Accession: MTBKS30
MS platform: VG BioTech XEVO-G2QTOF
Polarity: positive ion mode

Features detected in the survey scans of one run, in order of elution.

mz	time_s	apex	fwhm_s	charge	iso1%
551.620	184	4.4e2	2	-	-
354.093	184	4.2e2	1	-	-
191.142	184	5.3e2	3	-	-
708.188	184	7.3e2	2	-	-
524.227	184	3.4e2	1	-	-
173.133	184	6.9e2	1	-	-
517.132	184	6.0e2	0	-	-
323.057	185	5.0e2	3	-	-
728.166	185	7.3e2	2	-	-
353.195	185	4.7e2	2	-	-
731.186	185	3.8e2	1	-	-
135.043	185	7.1e2	2	-	-
913.204	185	8.3e2	1	2	71
561.115	185	7.2e2	2	-	-
1116.188	185	6.0e2	1	-	-
516.125	185	4.2e2	1	-	-
914.219	185	3.9e2	2	-	-
499.123	185	9.3e2	3	-	-
401.162	185	9.1e2	4	-	-
736.182	185	5.9e2	1	-	-
1061.286	185	3.7e2	2	-	-
354.102	185	3.6e2	1	-	-
763.117	185	9.6e2	3	1	37
190.051	185	6.1e2	3	-	-
728.182	185	5.6e2	1	-	-
179.031	185	5.4e2	1	-	-
601.089	185	5.7e2	1	-	-
762.123	186	4.8e2	0	-	-
338.099	186	7.0e2	1	-	-
1118.215	186	4.9e2	2	-	-
523.729	186	3.5e2	1	-	-
173.131	186	3.5e2	1	-	-
558.609	186	8.3e2	3	-	-
913.199	186	8.0e2	1	-	-
395.058	186	6.2e2	1	-	-
1063.279	186	3.7e2	1	-	-
551.629	186	4.7e2	1	-	-
544.133	186	6.4e2	1	-	-
728.676	186	6.2e2	2	-	-
708.189	186	5.4e2	1	-	-
579.262	186	3.6e2	2	1	22
1116.196	187	8.8e2	2	-	-
1118.198	187	5.0e2	1	-	-
728.173	187	7.3e2	3	1	23
578.273	187	4.0e2	1	-	-
551.125	187	7.9e2	2	-	-
377.085	187	4.1e2	2	-	-
561.101	187	3.7e2	1	-	-
219.149	187	3.6e2	1	-	-
543.134	187	9.5e2	3	2	79
1117.209	187	7.8e2	1	-	-
387.202	187	4.7e2	3	-	-
707.204	187	4.0e2	1	1	57
747.152	187	3.7e2	1	1	36
762.099	187	3.6e2	1	-	-
708.179	187	3.5e2	2	-	-
179.034	187	7.3e2	4	-	-
378.208	187	4.0e2	3	-	-
355.057	187	3.4e2	1	-	-
601.082	187	5.6e2	3	-	-
219.148	187	5.5e2	2	-	-
558.602	187	4.5e2	2	-	-
163.007	187	4.4e2	1	-	-
1063.297	187	3.7e2	1	-	-
343.078	187	4.0e2	3	-	-
551.621	187	3.9e2	2	-	-
171.101	187	5.9e2	3	-	-
913.193	187	4.3e2	2	-	-
551.634	187	4.1e2	2	2	58
762.122	187	4.0e2	4	-	-
543.143	188	5.3e2	2	2	100
1116.237	188	3.9e2	2	-	-
354.094	188	7.4e2	7	-	-
551.125	188	6.6e2	2	1	36
270.004	188	4.2e2	3	-	-
517.133	189	5.2e2	2	-	-
597.178	189	4.3e2	3	-	-
709.178	189	8.4e2	2	-	-
612.151	189	3.4e2	2	-	-
710.208	189	6.4e2	3	-	-
757.227	189	3.8e2	3	1	26
612.165	190	6.8e2	1	1	40
207.137	190	4.6e2	1	-	-
145.027	190	4.4e2	2	-	-
326.219	190	4.0e2	1	-	-
402.182	190	3.6e2	3	-	-
165.045	190	5.6e2	2	-	-
402.188	190	5.1e2	1	-	-
217.156	190	5.3e2	3	-	-
579.270	190	3.9e2	3	-	-
171.100	190	3.7e2	1	-	-
517.138	190	5.4e2	1	-	-
535.154	190	4.3e2	1	1	46
343.083	190	3.9e2	1	-	-
559.113	190	5.5e2	1	-	-
145.049	191	4.3e2	1	-	-
133.064	191	5.8e2	2	-	-
325.088	191	4.4e2	1	-	-
517.132	191	5.4e2	2	-	-
400.162	191	4.2e2	1	-	-
343.078	191	6.1e2	1	1	21
127.075	191	3.5e2	2	-	-
611.166	191	8.0e2	1	-	-
535.141	191	6.4e2	2	-	-
110.020	192	4.1e2	2	-	-
130.966	192	3.9e2	2	-	-
325.072	192	7.9e2	3	-	-
641.178	192	5.9e2	1	1	28
356.118	192	5.9e2	1	-	-
495.219	192	4.3e2	2	-	-
709.198	192	1.0e3	4	1	45
641.169	193	7.2e2	2	1	30
484.207	193	3.4e2	2	-	-
422.136	193	5.0e2	1	-	-
641.188	193	3.5e2	1	-	-
594.250	193	6.9e2	1	-	-
440.153	193	8.9e2	1	-	-
422.143	193	4.6e2	1	1	28
240.161	193	3.8e2	1	-	-
393.061	194	8.7e2	1	-	-
387.202	194	7.2e2	1	-	-
130.967	194	5.5e2	5	-	-
422.134	194	4.4e2	1	-	-
356.104	194	8.4e2	2	-	-
353.081	194	4.2e2	0	-	-
393.065	194	3.5e2	1	-	-
169.981	194	4.2e2	1	-	-
182.984	194	3.6e2	0	-	-
127.075	195	3.4e2	2	-	-
208.141	195	5.4e2	3	-	-
111.019	195	4.9e2	3	-	-
189.127	195	3.8e2	2	-	-
387.196	195	4.7e2	1	-	-
393.053	195	3.7e2	1	-	-
210.151	195	4.6e2	2	-	-
448.226	195	4.8e2	1	-	-
217.153	195	7.1e2	3	-	-
356.108	195	5.0e2	2	-	-
448.212	196	7.0e2	1	-	-
709.176	196	4.4e2	1	-	-
517.134	196	5.4e2	2	-	-
448.202	196	4.1e2	2	1	37
421.190	196	4.1e2	2	-	-
709.197	196	9.8e2	3	-	-
478.145	196	8.8e2	1	-	-
710.211	197	3.6e2	2	-	-
448.219	197	6.2e2	1	-	-
145.049	197	3.7e2	2	-	-
707.184	197	4.0e2	2	-	-
111.019	197	3.7e2	0	-	-
423.180	198	1.0e3	2	-	-
595.158	198	8.8e2	0	-	-
182.078	198	4.2e2	1	-	-
356.110	198	5.8e2	1	-	-
479.153	198	4.8e2	2	-	-
182.080	198	6.4e2	3	-	-
206.080	198	4.1e2	2	-	-
746.190	198	3.5e2	1	-	-
871.241	198	3.8e2	2	-	-
147.043	199	3.8e2	1	-	-
423.189	199	4.6e2	1	-	-
479.145	199	3.5e2	1	-	-
596.176	199	6.9e2	3	-	-
208.067	200	5.3e2	1	-	-
578.256	200	5.1e2	2	-	-
208.069	200	7.8e2	3	-	-
110.021	200	4.8e2	1	-	-
395.069	200	3.9e2	1	-	-
193.083	200	4.6e2	1	-	-
111.020	200	4.0e2	2	-	-
395.084	200	3.7e2	1	-	-
161.058	200	3.7e2	1	-	-
595.168	200	9.1e2	1	-	-
709.182	200	3.9e2	2	-	-
425.086	201	5.1e2	1	-	-
707.198	201	3.7e2	2	-	-
291.177	201	7.0e2	1	-	-
209.155	201	4.9e2	1	-	-
186.957	201	3.7e2	4	-	-
110.018	201	3.7e2	1	-	-
595.156	201	7.1e2	1	-	-
197.113	201	4.8e2	1	-	-
578.257	201	9.7e2	1	-	-
178.056	201	4.1e2	1	-	-
697.167	201	3.5e2	1	-	-
291.173	201	6.6e2	1	-	-
256.155	201	8.4e2	3	-	-
171.141	201	3.6e2	2	-	-
478.655	201	3.4e2	0	-	-
197.117	202	4.9e2	3	-	-
395.068	202	4.1e2	1	-	-
110.020	202	4.0e2	1	-	-
578.270	202	6.5e2	1	1	39
517.135	202	4.1e2	2	1	21
470.644	202	3.8e2	1	-	-
709.194	202	7.6e2	1	-	-
763.120	202	3.8e2	1	-	-
398.140	202	6.4e2	0	-	-
173.132	202	6.1e2	3	-	-
470.654	202	5.1e2	3	-	-
449.050	203	7.6e2	1	-	-
307.094	203	3.9e2	3	-	-
372.125	203	4.5e2	1	-	-
303.096	203	4.3e2	0	-	-
395.056	203	3.6e2	1	-	-
1116.199	203	8.9e2	2	-	-
760.099	203	6.0e2	1	-	-
111.044	203	5.0e2	3	-	-
707.194	203	5.0e2	1	-	-
288.016	203	3.8e2	1	-	-
559.610	203	1.0e3	3	1	41
515.118	203	5.2e2	2	-	-
337.088	203	4.9e2	1	-	-
551.628	203	4.2e2	2	2	62
761.101	203	6.4e2	1	-	-
763.111	203	5.7e2	1	-	-
147.063	203	4.0e2	1	-	-
375.075	203	3.4e2	1	-	-
157.049	203	1.0e3	3	-	-
470.156	203	9.5e2	3	-	-
647.203	203	6.0e2	1	2	70
1117.209	203	5.8e2	1	-	-
139.040	203	5.7e2	1	-	-
401.164	203	3.9e2	2	-	-
709.178	203	6.9e2	1	-	-
558.106	203	4.0e2	1	-	-
129.054	204	8.8e2	3	-	-
212.167	204	6.8e2	1	-	-
543.634	204	4.6e2	1	-	-
764.122	204	3.5e2	1	-	-
372.130	204	9.9e2	2	-	-
191.142	204	6.8e2	3	-	-
1117.192	204	6.7e2	1	1	40
135.044	204	4.2e2	2	-	-
227.163	204	4.1e2	2	-	-
736.155	204	3.6e2	3	2	90
760.103	204	8.3e2	1	-	-
371.112	204	3.8e2	2	-	-
560.111	204	7.1e2	2	-	-
1115.200	204	5.0e2	1	-	-
151.111	204	3.6e2	1	-	-
709.198	204	9.2e2	2	-	-
763.121	204	6.2e2	2	-	-
551.126	204	5.4e2	3	-	-
395.061	204	4.5e2	2	-	-
399.157	204	4.1e2	2	-	-
175.059	204	9.6e2	3	-	-
762.098	204	8.2e2	2	-	-
139.037	204	6.3e2	3	-	-
288.013	204	3.7e2	1	-	-
394.063	204	7.5e2	1	-	-
601.091	204	5.8e2	1	-	-
147.066	204	4.9e2	2	-	-
760.089	205	6.2e2	2	-	-
543.133	205	4.3e2	1	-	-
165.045	205	9.6e2	1	-	-
1116.215	205	3.9e2	1	-	-
212.164	205	4.0e2	1	-	-
647.210	205	4.4e2	1	1	35
470.661	205	4.9e2	2	-	-
761.087	205	4.0e2	1	-	-
374.074	205	3.5e2	4	-	-
760.105	206	4.1e2	1	-	-
130.967	206	3.8e2	1	-	-
470.150	206	4.6e2	2	-	-
730.193	206	4.1e2	2	1	58
478.150	206	3.8e2	1	-	-
356.111	206	5.9e2	1	-	-
147.046	206	4.4e2	2	-	-
408.013	206	3.4e2	1	-	-
449.042	206	8.8e2	1	-	-
709.191	206	3.8e2	2	-	-
147.043	206	3.7e2	1	-	-
177.055	207	1.0e3	3	-	-
140.107	207	9.4e2	2	-	-
175.072	207	3.6e2	2	-	-
137.099	207	3.4e2	1	-	-
369.187	207	6.1e2	1	-	-
388.211	207	4.1e2	1	-	-
451.157	207	6.4e2	3	1	27
110.018	207	3.7e2	1	-	-
195.064	207	3.7e2	1	-	-
612.157	208	8.4e2	1	1	33
151.148	208	4.3e2	2	-	-
165.091	208	4.2e2	1	-	-
430.228	208	6.3e2	3	-	-
343.083	208	3.7e2	2	-	-
113.059	208	6.6e2	3	-	-
612.177	208	5.6e2	4	-	-
147.116	208	9.7e2	3	-	-
190.127	208	6.7e2	1	-	-
95.085	208	6.6e2	3	-	-
137.095	208	3.9e2	1	-	-
151.075	208	3.4e2	1	-	-
179.144	208	9.1e2	3	-	-
432.262	208	8.2e2	1	-	-
123.080	209	9.1e2	2	-	-
165.128	209	8.3e2	3	-	-
612.165	209	7.0e2	1	-	-
226.149	209	6.6e2	2	-	-
421.139	209	4.2e2	2	-	-
121.101	209	3.8e2	2	-	-
440.112	209	5.4e2	2	-	-
432.276	209	4.3e2	1	-	-
709.203	209	4.0e2	1	1	43
596.189	209	3.8e2	1	-	-
119.086	209	5.0e2	3	-	-
227.164	209	3.4e2	2	-	-
233.085	209	6.4e2	1	-	-
430.235	209	5.8e2	1	-	-
353.087	209	4.7e2	2	-	-
151.145	209	3.6e2	1	-	-
130.965	209	4.0e2	1	-	-
209.155	209	8.3e2	1	-	-
226.145	209	6.8e2	1	-	-
426.167	210	5.7e2	1	-	-
400.224	210	3.8e2	3	-	-
191.143	210	5.0e2	3	-	-
233.086	210	9.6e2	1	-	-
459.207	210	3.9e2	3	-	-
164.044	210	5.9e2	1	-	-
191.140	210	4.6e2	1	-	-
233.085	210	8.9e2	2	-	-
426.161	210	3.8e2	1	-	-
377.061	210	7.9e2	2	-	-
425.150	211	3.8e2	1	-	-
209.149	211	4.9e2	1	-	-
179.034	211	3.7e2	1	-	-
377.065	211	8.5e2	3	-	-
611.151	211	5.6e2	1	-	-
433.112	211	6.4e2	2	-	-
237.191	211	3.5e2	1	-	-
433.119	211	6.5e2	1	-	-
371.147	211	6.4e2	1	-	-
611.164	211	5.0e2	1	-	-
709.195	211	4.3e2	1	-	-
340.111	211	5.8e2	3	-	-
179.030	211	3.4e2	1	-	-
359.169	211	5.5e2	1	-	-
198.119	211	3.8e2	1	-	-
130.966	211	5.5e2	3	-	-
319.043	211	3.5e2	1	-	-
165.056	212	5.2e2	1	-	-
233.091	212	3.4e2	1	-	-
451.126	212	3.8e2	1	1	37
148.046	212	9.5e2	1	-	-
595.180	212	5.2e2	1	1	42
340.121	212	4.9e2	1	-	-
175.149	213	8.4e2	1	-	-
387.204	213	3.5e2	1	-	-
359.169	213	9.1e2	2	-	-
645.149	213	4.9e2	1	-	-
709.199	213	3.6e2	1	-	-
173.133	213	7.6e2	3	1	10
111.020	214	3.5e2	3	-	-
337.089	214	8.5e2	1	-	-
164.042	214	6.5e2	2	-	-
237.188	214	4.0e2	1	-	-
337.093	214	9.4e2	2	-	-
339.106	214	5.5e2	1	-	-
173.128	214	4.4e2	2	-	-
627.172	214	3.7e2	2	-	-
130.969	214	4.2e2	1	-	-
197.115	215	4.6e2	1	-	-
345.129	215	4.6e2	1	-	-
225.145	215	4.1e2	1	-	-
207.065	215	5.5e2	3	-	-
205.086	215	4.7e2	1	-	-
189.129	215	3.6e2	1	-	-
345.132	216	5.5e2	1	-	-
110.018	216	4.4e2	1	-	-
355.095	216	4.3e2	1	-	-
189.126	216	3.8e2	1	-	-
205.095	216	3.4e2	1	-	-
111.021	216	4.7e2	2	-	-
147.044	217	4.5e2	1	-	-
355.103	217	6.2e2	5	-	-
147.049	217	3.6e2	2	-	-
265.100	217	3.9e2	1	-	-
803.208	217	3.9e2	1	-	-
225.151	217	3.7e2	0	-	-
933.265	217	6.8e2	0	-	-
934.271	218	5.8e2	1	-	-
935.248	218	5.6e2	4	-	-
224.166	218	4.0e2	1	-	-
240.159	219	4.2e2	2	-	-
443.299	219	3.6e2	2	-	-
393.080	220	5.4e2	2	-	-
373.057	220	3.9e2	3	-	-
449.104	220	6.1e2	3	1	37
666.219	220	5.2e2	2	-	-
648.219	220	4.4e2	2	-	-
455.129	220	3.5e2	3	-	-
391.081	220	8.5e2	2	-	-
449.113	220	5.8e2	2	-	-
935.234	220	3.8e2	1	-	-
636.250	221	4.6e2	3	-	-
210.145	221	4.3e2	1	-	-
387.211	221	3.6e2	3	-	-
465.119	221	7.1e2	1	-	-
